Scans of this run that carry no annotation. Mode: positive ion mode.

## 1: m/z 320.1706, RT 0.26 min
100.9471;40
107.0506;17
107.1233;11
114.9864;6
125.0548;35
125.0888;7
136.0745;23
144.9172;100
144.9860;6
145.0650;6
156.8595;5
180.9194;58
181.8215;6
198.9247;11
202.9368;45
233.9017;10
246.2851;11
263.7429;6

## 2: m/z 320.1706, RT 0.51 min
100.9629;100
104.0498;11
106.0320;26
107.8442;11
110.9736;49
112.9064;43
113.0478;13
115.9573;11
125.0610;99
132.9636;60
176.9568;51
188.9138;11
190.9885;73
249.8915;11
251.2856;11
262.8864;15
283.7630;45
285.8878;13
306.7357;16

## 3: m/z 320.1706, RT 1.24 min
120.9542;8
125.0594;15
126.0509;10
142.9463;8
158.9040;7
162.9061;4
169.8466;13
172.9857;14
182.0393;5
191.0997;4
198.9333;10
200.8318;9
215.8710;4
227.1110;100
227.2897;8
254.8262;4
263.0453;15
263.1373;6
274.1801;2
282.1618;2
282.8951;2
294.1220;5

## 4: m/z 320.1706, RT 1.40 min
113.0568;25
114.9166;44
114.9975;6
116.9746;24
119.0832;41
121.0301;6
125.0584;100
129.0143;52
144.9300;28
152.0142;8
170.1497;7
176.8808;20
180.1403;5
216.9297;28
219.2055;5
220.9110;5
235.1217;7

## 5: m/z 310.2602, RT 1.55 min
100.0772;57
110.0574;59
110.0998;21
112.1082;100
113.0774;17
118.9413;29
122.0625;82
124.0741;78
124.8367;8
132.0812;31
138.1054;29
139.0905;32
144.0793;36
152.1785;10
156.8935;37
179.1183;8
183.1495;27
193.0457;20
204.8822;9
208.8882;8
208.9817;40
266.7642;13

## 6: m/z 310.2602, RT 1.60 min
101.0265;26
101.1063;13
108.0785;20
110.0902;100
112.0816;56
112.1060;43
113.0702;15
113.1099;13
120.0773;15
122.0574;76
122.0942;13
123.0622;19
124.0853;11
132.9015;17
139.0853;83
148.8997;31
150.0912;20
153.1001;23
156.8949;13
166.8774;15
196.9416;13
292.9526;14

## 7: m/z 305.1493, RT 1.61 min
100.9728;24
101.9862;57
110.0705;28
115.9860;100
118.9951;18
127.0445;45
127.9987;48
128.9923;25
129.1030;33
130.9868;64
139.9879;20
144.0100;44
145.0093;21
147.0172;40
156.0085;23
157.0238;57
179.0045;19
181.0203;21
183.0514;18
184.0418;21
202.0526;60
266.7836;39

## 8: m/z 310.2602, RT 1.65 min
110.0674;14
110.0958;30
111.0667;11
112.0754;6
112.1094;32
112.8962;3
122.0623;11
124.0720;16
125.1071;5
126.0445;7
133.9096;14
138.0764;10
139.0863;100
140.9132;6
147.0524;8
173.9258;4
186.0108;5
188.8985;8
188.9362;3
196.1559;3
219.7458;16
262.7794;5

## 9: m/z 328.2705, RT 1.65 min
105.0609;19
110.0645;29
110.0921;19
112.1098;68
121.0254;36
121.8596;14
122.0591;19
122.0922;10
123.0609;32
127.0885;45
129.0969;19
136.0567;20
137.0260;9
139.0818;100
142.1031;9
150.9181;10
152.1033;22
153.0935;45
182.0535;22
184.9302;21
195.1407;12
232.0705;14

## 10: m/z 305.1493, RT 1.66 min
110.0672;52
112.0869;56
114.9829;46
117.9765;41
123.9712;24
124.0843;50
126.9816;22
128.9925;75
130.9908;76
140.1025;38
143.0008;27
145.0264;53
147.0247;28
154.0141;36
155.0094;100
157.0226;56
159.0409;62
159.0908;27
172.0531;38
173.0457;39
253.0848;34
274.1607;58

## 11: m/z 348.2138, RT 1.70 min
105.0732;14
105.0978;8
112.0376;33
112.0630;15
113.0909;79
136.9210;100
137.0646;5
152.9042;50
192.0993;49
196.8797;14
211.8994;11
214.8508;62
219.8119;6
223.1316;10
283.1937;5
288.9449;6

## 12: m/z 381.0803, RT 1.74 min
105.1121;46
106.0977;6
118.0235;7
120.9103;9
158.0888;65
166.2151;6
200.1850;9
202.9142;12
212.8485;100
213.8550;13
214.8463;74
228.2816;8
237.8659;7
255.1677;6
291.9700;9
299.3518;18
333.1687;7
367.9743;14

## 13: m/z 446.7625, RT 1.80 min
174.8967;18
212.8516;100
214.8472;39

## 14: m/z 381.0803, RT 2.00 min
147.8592;4
169.2176;5
170.8374;5
203.8634;5
210.9544;4
212.8497;100
220.0142;5
244.2319;5
252.2142;5
266.2587;4
268.2992;5
279.7841;4
317.3769;5
322.1643;5
324.0989;5
347.2427;4
358.2303;4

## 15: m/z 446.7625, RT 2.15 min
174.8953;11
212.8529;100
213.8435;3
214.8514;30

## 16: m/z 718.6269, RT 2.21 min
174.8967;6
212.8515;100
214.8524;17
292.8212;3
330.7748;56
332.7730;15
348.7842;10
368.7287;4
370.7286;3
448.6975;7
450.6936;4
486.6573;3

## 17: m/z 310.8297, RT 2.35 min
104.9320;21
118.9192;100
139.0806;73
148.9062;35
149.0136;11
153.1028;29
153.1463;11
154.0690;16
212.8469;23
222.9188;31
225.0840;7
226.0306;28
227.9271;16
260.9859;10
263.1140;19
299.9093;8
301.0389;9

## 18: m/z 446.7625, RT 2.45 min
118.0921;4
142.0684;3
173.0451;3
174.8970;11
204.1353;3
212.8493;100
213.1715;4
214.8506;47
215.0678;3
215.1860;2
216.9104;3
227.1865;4
230.9195;3
232.8702;14
239.0817;11
245.8972;4
250.1636;3
268.1716;10
292.8021;3

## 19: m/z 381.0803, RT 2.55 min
110.0709;39
111.0735;15
112.1137;100
113.1143;26
132.8617;6
134.0542;23
136.0683;7
164.0744;8
190.1380;6
201.1181;6
203.1294;9
203.1774;6
208.1431;31
221.7940;6
231.0967;11
232.8765;11
233.2733;5
236.0284;11
248.9752;19
263.1811;16
286.7596;5
301.3556;6

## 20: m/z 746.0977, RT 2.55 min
108.0421;10
136.0609;53
150.0553;32
176.9949;8
178.0815;4
204.0602;6
254.8518;6
258.0522;10
276.0669;10
294.0771;4
301.0498;5
302.0421;100
303.0469;13
312.0512;9
320.0552;28
321.0576;5
400.0183;9
410.0190;6
489.9889;5
496.0399;4
594.0139;3
715.4779;6

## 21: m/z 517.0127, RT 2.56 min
115.0505;13
156.8774;14
157.1091;25
157.1552;5
171.1057;11
174.8936;100
176.8879;26
192.9460;4
196.8069;4
215.1381;9
252.8112;20
254.0524;5
298.1659;7
343.8906;4
367.7878;10
368.7549;6
378.1235;4
406.0288;4
409.3403;4
430.4532;5
451.7595;15
463.5251;6

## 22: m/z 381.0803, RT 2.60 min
100.0727;62
110.0675;42
112.1067;23
125.0701;19
129.1402;21
130.1022;33
136.0620;31
136.9334;14
144.0941;8
154.9162;17
158.9820;34
178.2219;8
202.9091;100
202.9517;13
211.0197;9
214.0842;9
216.0972;32
220.9146;44
239.0265;9
243.8651;50
284.7181;10
300.8684;19

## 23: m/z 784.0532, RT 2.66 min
136.0534;26
148.0366;19
150.0515;25
160.0767;25
178.0862;37
204.0629;37
222.0743;38
302.0394;40
312.9226;31
314.0108;22
320.0435;18
330.0464;21
330.9377;96
339.9994;100
350.0009;70
351.0033;20
437.9733;66
447.9680;60
484.9198;18
570.6091;44
631.9525;26
643.5229;17

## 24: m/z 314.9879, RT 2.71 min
102.9391;41
110.0566;17
112.1003;20
116.9461;5
118.9200;8
128.1000;18
134.8897;60
136.9323;100
137.0689;9
144.0208;25
152.9048;45
152.9516;6
154.9034;20
166.9353;22
167.0871;9
182.0194;28
182.9128;13
200.9129;34
214.8542;48
224.2517;6
226.0524;10
232.8629;13

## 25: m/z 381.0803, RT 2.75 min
110.0681;50
112.1124;89
115.9852;26
119.0389;26
124.0710;25
136.0595;33
138.0559;27
161.8986;21
168.0802;10
198.9545;13
198.9823;9
202.9028;98
213.8789;8
214.8545;11
220.9118;100
220.9946;8
222.0706;10
222.9129;23
232.0878;11
244.9310;18
282.8706;34
344.8485;12

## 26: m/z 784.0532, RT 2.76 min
126.0563;10
150.0532;39
160.0724;21
178.0892;42
204.0612;28
221.0921;13
222.0769;27
250.0891;37
274.8055;14
302.0395;12
312.0526;38
314.0067;11
330.0573;24
330.9351;100
332.9410;16
340.0000;75
343.0031;13
350.0053;53
368.0106;26
437.9679;17
447.9855;26
465.9861;11

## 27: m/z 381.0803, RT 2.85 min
108.0427;58
108.0812;100
111.0932;57
112.1122;61
118.9167;21
129.0979;25
130.0579;28
136.0596;87
136.9275;52
140.0849;39
194.9590;21
196.0822;63
196.8808;28
202.9199;16
204.9247;23
212.8650;18
214.8403;24
220.9191;65
228.9094;57
232.8757;37
241.8617;19
254.9408;29

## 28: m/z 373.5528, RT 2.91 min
106.0680;5
108.0439;52
109.0489;5
116.0547;5
119.0364;6
120.0499;6
121.0502;3
125.0688;6
130.0671;6
133.0511;3
136.0619;100
136.9260;5
137.0628;16
152.9995;6
159.0630;5
176.9932;8
178.0790;3
204.0599;5
231.8532;4
236.8603;4
249.8796;4
280.8850;5

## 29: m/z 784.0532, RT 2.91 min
148.0399;32
150.0534;14
160.0821;22
204.0607;16
221.0946;15
222.0730;12
252.1084;12
302.0420;20
312.9211;14
330.0599;27
330.9341;66
339.9983;50
350.0029;100
368.0227;38
369.9992;17
407.8373;13
437.9791;16
447.9857;19
465.9818;17
569.1262;20
631.9531;21
700.4438;12

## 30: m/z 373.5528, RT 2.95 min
103.0561;5
108.0444;59
119.0335;19
123.0587;8
125.0680;6
130.0634;4
136.0616;100
136.9338;5
137.0661;15
150.0697;7
152.9019;3
159.0806;3
160.0785;3
171.0031;4
178.0656;3
182.9069;3
200.9162;4
204.0593;2
234.8689;4
240.0221;2
302.0459;6
312.0522;3

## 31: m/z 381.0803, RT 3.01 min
106.0440;6
112.1100;22
114.1193;29
124.9656;14
125.0722;14
126.9464;29
136.0750;82
151.1354;8
154.0775;5
165.0180;12
186.9202;21
202.9081;100
202.9845;16
218.9746;5
220.9169;95
220.9762;9
224.8556;7
232.8627;67
258.8723;16
275.3113;5
282.8691;11
313.0670;15

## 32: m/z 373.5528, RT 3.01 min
108.0446;43
109.0459;3
119.0380;15
123.0561;3
125.0694;4
130.0632;9
131.0618;6
132.0535;3
134.0582;2
136.0618;100
136.9315;6
137.0609;16
148.0393;5
152.9070;3
176.9891;5
184.0132;6
200.9335;3
220.9227;4
222.0773;4
231.8650;3
235.0834;3
277.1617;3

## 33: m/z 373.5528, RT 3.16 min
101.0582;3
106.0365;2
108.0448;33
109.0484;3
114.1070;3
116.0442;4
118.9189;3
119.0344;11
122.0644;2
123.0541;4
124.0875;3
126.0773;2
136.0614;100
137.0623;8
144.0800;2
158.0513;3
160.0588;3
200.9223;2
204.0672;8
216.8951;5
285.0273;3
312.0511;3

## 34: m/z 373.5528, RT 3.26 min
106.0625;6
108.0450;46
109.0456;9
109.0785;3
119.0342;28
120.0389;6
130.0670;3
134.0554;4
136.0599;100
137.0620;7
150.0584;3
158.9825;4
176.0724;3
182.9063;3
204.0662;5
220.9204;3
231.8588;3
232.8678;5
256.0292;5
257.0338;3
320.0566;5
321.0566;4

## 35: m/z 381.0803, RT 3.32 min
112.1148;78
118.0828;25
136.0610;65
143.0765;26
145.0105;35
150.0519;43
151.9116;36
160.9083;23
184.8944;35
198.9733;59
200.9221;44
202.9143;79
209.9155;20
214.8712;35
216.8616;19
217.8674;18
220.9178;100
220.9685;19
232.8648;58
252.8353;34
302.0449;32
307.0702;22

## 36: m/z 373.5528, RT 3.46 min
106.0298;3
108.0450;37
109.0504;6
119.0369;11
122.0625;7
124.0350;3
125.0719;6
130.0648;3
136.0613;100
137.0643;13
149.0005;4
150.0558;5
160.9308;3
178.0699;4
204.0647;3
205.0634;3
216.8927;3
222.0799;4
280.8880;3
282.8748;3
302.0424;3
320.0552;4

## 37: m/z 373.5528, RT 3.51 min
102.9430;3
108.0450;28
109.0278;3
109.0481;2
119.0365;16
123.0580;5
124.0472;2
125.0722;5
130.0648;8
136.0618;100
136.9302;3
137.0607;6
149.0303;3
149.0666;5
204.0676;7
246.9319;3
282.8864;3
284.0304;2
302.0518;4

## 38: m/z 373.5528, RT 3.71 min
108.0445;38
109.0490;4
119.0336;2
124.0376;4
126.0749;4
130.0612;3
136.0619;100
137.0637;10
150.0542;5
152.0707;3
152.8772;2
157.0569;3
161.0746;3
200.0051;2
204.0846;3
250.9419;2
280.8827;5

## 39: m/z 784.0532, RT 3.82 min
178.0911;42
216.1326;59
221.0787;20
232.0821;91
264.9808;17
288.9311;37
296.8582;23
330.9355;86
332.1420;18
339.9968;100
342.9959;21
427.1857;61
447.9830;41
449.9805;16
473.7460;39
474.0207;19
586.6765;27
595.9641;21
604.3054;16
700.3884;15
713.9481;51
744.9646;28

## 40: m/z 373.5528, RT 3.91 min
104.9415;6
106.0618;3
108.0439;43
109.0488;16
120.0753;3
123.0592;5
125.0655;4
130.0679;13
132.0785;3
134.0648;6
136.0616;100
137.0610;8
148.0475;4
159.0708;4
160.0665;5
176.0685;4
189.0767;3
204.0637;4
260.8838;3
280.8861;7
320.0551;5
331.0645;4

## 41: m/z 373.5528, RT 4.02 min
108.0447;44
109.0468;16
119.0350;8
120.0402;4
125.0683;3
130.0648;5
136.0612;100
136.9300;4
137.0119;3
137.0620;11
138.0679;7
148.0382;7
150.0476;4
176.9941;2
186.0827;4
198.8847;6
203.0923;3
204.0643;5
218.9243;5
254.8303;3
280.8801;6
302.0403;4

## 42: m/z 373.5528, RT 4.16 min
108.0437;59
116.0659;3
119.0367;18
120.0381;3
124.0385;4
125.0716;3
130.0636;5
131.0674;3
132.0796;4
136.0618;100
137.0648;11
148.0524;6
160.0773;3
168.0373;3
176.9933;7
204.0662;8
212.0031;9
232.0839;3
249.8657;3
271.8383;3
302.0349;3
320.0511;6

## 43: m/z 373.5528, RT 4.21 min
108.0433;50
109.0500;9
119.0329;11
123.0554;3
125.0700;4
136.0619;100
137.0662;13
148.0577;5
163.0486;5
167.1176;2
202.9154;3
204.0678;5
205.0711;3
216.8943;3
234.8740;3
240.0270;2
280.8885;4
284.0117;4
320.0499;4

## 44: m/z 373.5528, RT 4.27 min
103.0547;2
108.0445;50
109.0517;4
119.0349;11
120.0396;2
122.0594;7
123.0592;4
136.0618;100
137.0622;7
146.0557;3
148.0378;4
152.8926;2
176.0641;2
205.0627;3
222.0723;4
260.8742;3
280.8898;3
302.0465;3

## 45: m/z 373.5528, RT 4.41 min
100.0483;4
106.0235;5
107.0458;4
108.0443;25
109.0488;5
119.0361;15
120.0446;8
120.0793;3
136.0621;100
137.0654;10
144.0620;5
148.0634;5
149.0725;3
158.9857;4
176.9893;3
178.0433;3
192.0638;3
204.0624;9
249.8646;4
269.8063;4
284.0175;4
302.0430;4

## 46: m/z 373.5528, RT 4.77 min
108.0449;40
109.0425;3
110.0597;3
119.0332;14
136.0625;100
137.0584;11
148.0582;6
150.0500;3
176.0644;2
176.9939;4
178.0693;3
198.8827;11
214.8561;2
220.9128;2
224.9182;3
231.8588;3
302.0373;3
320.0489;2

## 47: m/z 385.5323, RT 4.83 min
116.0461;9
128.0564;13
130.0641;33
136.0567;45
137.0734;10
152.0651;9
176.9933;28
186.0881;20
194.0716;11
211.8547;26
231.8722;26
257.0481;8
258.8567;9
260.8901;5
261.9819;12
268.8433;5
270.8073;16
279.1182;22
291.8245;100
299.9372;15
322.8531;6
342.8548;17

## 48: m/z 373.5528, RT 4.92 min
108.0444;45
109.0445;15
117.0558;4
119.0359;17
123.0576;5
125.0684;6
136.0607;100
137.0654;3
147.0618;4
150.0551;3
152.9867;4
158.0598;4
163.0481;4
165.8990;4
180.0662;3
200.9076;4
204.0741;4
231.8524;3
256.8232;4
262.8710;5
280.8836;14
320.0538;3

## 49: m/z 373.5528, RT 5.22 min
103.0555;4
106.0660;4
108.0456;71
109.0455;13
119.0338;4
121.0261;3
122.0602;3
125.0663;5
130.0617;5
131.0556;3
136.0621;100
136.9312;6
137.0637;10
150.0460;4
176.0937;3
176.9938;6
178.0747;4
178.9542;3
186.0235;3
222.0752;5
236.8546;3
293.8150;3

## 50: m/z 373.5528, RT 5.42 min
108.0450;51
109.0411;2
119.0348;15
125.0695;6
132.0579;4
136.0623;100
136.9265;3
148.0716;3
151.0543;3
152.9041;3
158.0572;3
165.0656;4
187.0624;6
191.0352;4
194.0816;6
256.0394;2
256.8376;2
262.8735;3
273.8989;5
280.8891;4
293.8342;4
320.0458;7

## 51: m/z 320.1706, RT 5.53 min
105.0657;12
105.0902;7
110.9727;18
120.0900;11
125.0593;42
140.9235;9
140.9522;5
145.9548;12
182.8927;12
184.8948;100
186.8840;13
198.9444;9
200.9173;26
202.9031;45
202.9580;6
214.8572;47
220.9202;57
220.9932;4
231.8598;19
232.0770;5

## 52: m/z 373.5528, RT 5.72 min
108.0457;41
109.0547;3
119.0343;23
120.0380;3
121.0501;4
134.0542;3
136.0613;100
137.0602;12
152.0616;3
158.9745;3
176.0537;5
177.0675;3
186.0794;5
198.8804;2
205.0697;6
214.8626;5
216.8553;4
240.0292;6
245.8766;2
249.8892;2
274.8447;3
302.0383;3

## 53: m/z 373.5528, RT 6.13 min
108.0448;33
109.0477;4
119.0325;16
120.0399;5
122.0548;7
124.0716;4
125.0695;3
136.0619;100
137.0612;12
147.0520;3
158.0267;5
164.8601;5
175.0849;3
176.9919;4
179.0493;3
194.0766;6
204.0638;4
217.0615;3
240.0286;3
262.8716;3
269.8108;8
281.8773;4

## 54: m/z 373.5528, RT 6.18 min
100.9889;9
108.0441;26
119.0323;16
123.0263;8
123.0662;8
136.0631;100
137.0679;12
143.0575;11
159.0660;7
175.0858;10
176.0707;8
198.8914;4
204.0666;12
216.8495;4
219.0722;4
254.8489;6
280.8811;7
284.0324;4
288.8216;5
288.8916;6
303.0439;5
320.0591;5

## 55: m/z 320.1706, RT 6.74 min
100.0221;5
106.0304;12
112.9816;6
125.0562;35
127.0497;41
127.0822;8
127.1346;5
134.8839;7
135.0694;5
136.0649;5
140.9148;31
152.9037;74
158.8686;8
158.9499;34
159.8975;12
176.9417;15
200.9173;5
201.9308;9
202.0660;17
202.9047;100
204.1355;6
215.8401;32

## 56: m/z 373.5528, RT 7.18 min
103.0539;7
108.0419;13
109.0477;10
119.0352;13
121.0375;3
122.0804;14
136.0618;100
148.0349;3
149.0364;6
159.0476;6
159.9914;6
170.0632;6
176.9944;3
182.9113;3
221.9194;3
222.0665;4
256.0280;14
260.8941;7
262.8737;11
280.8841;5
320.0509;6
334.8329;3

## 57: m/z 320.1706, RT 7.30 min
112.1148;46
120.9569;61
121.9926;38
123.0645;21
128.9469;100
131.0356;8
139.9617;19
142.0417;7
147.0053;9
147.0307;7
156.8873;31
159.9094;22
162.8889;6
162.9924;6
184.8928;25
200.9191;45
202.8853;35
202.9408;5
213.0119;6
230.9255;14
278.7708;11
278.8097;11

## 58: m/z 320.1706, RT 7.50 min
100.0424;13
123.1548;13
125.0554;100
130.9911;12
133.0663;14
144.9157;31
180.8182;8
184.8952;15
184.9275;8
185.9930;12
186.9071;21
198.9279;22
200.9170;61
202.8967;61
211.8573;23
212.8211;8
214.8589;26
215.0638;13
220.9159;77
258.7480;9
262.9050;10
292.8371;18

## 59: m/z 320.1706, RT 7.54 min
108.0420;35
126.0301;8
133.9254;10
145.0203;29
150.9227;13
160.8952;42
180.9817;18
182.9839;32
184.8925;27
202.9072;100
203.0716;8
203.1628;5
211.8370;22
214.0668;15
218.8698;23
220.9318;9
222.8499;11
223.0736;43
281.7985;6
284.0599;19
293.8787;7
297.8282;5

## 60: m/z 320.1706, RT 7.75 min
100.0390;27
123.0518;21
125.0594;48
130.9012;5
139.9612;17
144.9187;37
148.9839;16
152.0046;42
183.9041;18
184.0600;8
184.8999;8
186.9110;39
186.9601;5
198.9346;57
200.0009;23
202.9108;100
218.1036;4
231.9788;6
232.8596;9
236.1202;27

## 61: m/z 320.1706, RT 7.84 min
100.0138;8
100.0474;68
113.8713;10
120.9655;8
121.0416;7
122.9370;23
126.9499;16
133.1042;32
173.0087;5
178.9512;5
184.8972;25
196.9693;45
197.0257;8
200.9234;6
202.9056;100
204.9894;8
220.9171;57
230.9273;7
230.9577;7
268.2430;9
282.8752;25
282.9155;16

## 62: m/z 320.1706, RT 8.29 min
100.0434;27
122.9199;100
122.9904;14
135.9011;8
136.0569;13
140.9061;6
145.0913;26
147.0676;21
157.0290;19
160.9521;24
170.2153;24
179.0340;13
184.8977;95
198.9397;13
200.9845;14
202.9006;72
212.8505;43
214.8638;12
216.9254;16
220.9363;9
221.2129;37
243.8385;40

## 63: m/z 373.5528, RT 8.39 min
108.0450;24
111.0557;8
119.0347;12
119.0615;22
122.0234;9
136.0614;100
137.0676;5
138.1260;11
148.0663;5
150.0529;4
157.1027;5
170.9878;6
176.0643;7
177.9851;5
178.0734;5
204.0672;9
204.0943;7
207.0762;17
212.8790;4
216.8541;10
254.8589;8
284.0247;8

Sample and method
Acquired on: 6530 QTOF
Run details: run type: blank
Study: sildenafil 5 species in vitro 4 hours data.
Repository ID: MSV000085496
